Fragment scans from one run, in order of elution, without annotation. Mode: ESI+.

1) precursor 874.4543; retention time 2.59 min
147.0518	165
172.0495	110
244.1106	999
245.1112	142
283.1630	94
331.1470	339
509.4173	98
536.5789	91
569.2687	115
599.2745	92
601.6323	104
755.8744	117
757.3671	92
872.0388	97

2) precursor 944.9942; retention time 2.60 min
134.9748	240
135.9723	208
252.9967	310
297.1445	294
311.2490	235
367.1972	224
516.0026	198
647.7475	208
669.8607	208
695.3715	208
730.6147	315
763.3803	278
785.9205	219
944.9890	999

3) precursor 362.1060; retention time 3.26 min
91.0174	142
103.0217	184
104.9988	416
106.0303	999
107.0363	154
114.0033	459
119.0276	161
142.0176	184
153.0798	154
157.0487	179
160.0173	227
200.9810	133
204.9749	142
217.0604	152

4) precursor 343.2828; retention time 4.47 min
81.0322	138
93.0327	93
95.0480	115
99.0482	126
104.9970	98
124.0852	102
143.1478	121
161.0810	115
183.1502	186
186.0134	95
190.8770	115
240.2134	999
241.2177	318
243.0747	104

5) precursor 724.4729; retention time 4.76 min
184.0503	224
271.8960	48
303.1095	52
307.1308	51
310.2543	96
339.2730	85
435.0121	48
436.9048	51
437.1851	999
438.1880	245
439.1916	94
441.1901	49
455.1945	70
721.7538	48

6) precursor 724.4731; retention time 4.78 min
184.0516	174
310.2609	51
437.1854	999
438.1870	376
439.1519	48
439.1935	47
613.9530	40

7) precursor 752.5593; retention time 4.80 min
131.0945	58
146.9554	81
175.1222	60
185.0521	109
325.9962	57
337.0965	74
437.1842	999
437.2495	63
437.2834	58
438.1880	320
439.1925	76
454.1843	62
526.8563	60
561.0739	67

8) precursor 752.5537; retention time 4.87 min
117.0403	82
335.0353	80
337.0919	829
337.1472	95
338.0974	133
361.2591	108
380.9696	84
389.2953	89
401.2588	97
409.1622	85
430.7605	89
437.1843	999
438.1889	298
439.1995	86

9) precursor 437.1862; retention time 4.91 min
119.0515	33
120.0575	65
122.0644	36
131.9951	35
202.0902	33
293.1210	34
303.1062	143
304.1121	124
337.0904	34
348.9199	39
354.3476	45
403.3837	33
422.3433	34
437.1863	999

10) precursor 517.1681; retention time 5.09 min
72.8954	139
86.0597	144
103.0864	118
133.0344	126
184.0527	124
207.1212	185
219.0157	121
249.0269	157
273.1203	149
339.2037	121
342.2568	131
428.1074	139
430.3933	136
517.1669	999

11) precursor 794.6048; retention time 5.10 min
184.0498	999
185.0543	102
186.0569	52
272.9988	52
283.1128	53
383.3091	51
437.1865	372
438.1917	166
570.2937	50
602.5102	85
605.5427	113
611.5368	50
747.4810	50
794.6095	144

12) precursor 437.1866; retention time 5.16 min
80.9927	18
119.0541	33
166.0129	27
166.0392	21
177.0718	20
203.0008	18
206.9980	20
258.9220	18
259.0746	31
294.0851	19
303.1057	205
304.1095	64
411.4127	18
437.1861	999

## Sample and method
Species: Homo sapiens
Mass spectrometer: maXis
Sample: material: mouth rinse; method: C18 reversed-phase, positive ESI, maXis qTOF
Data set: Cross Sectional CF Sputum Samples
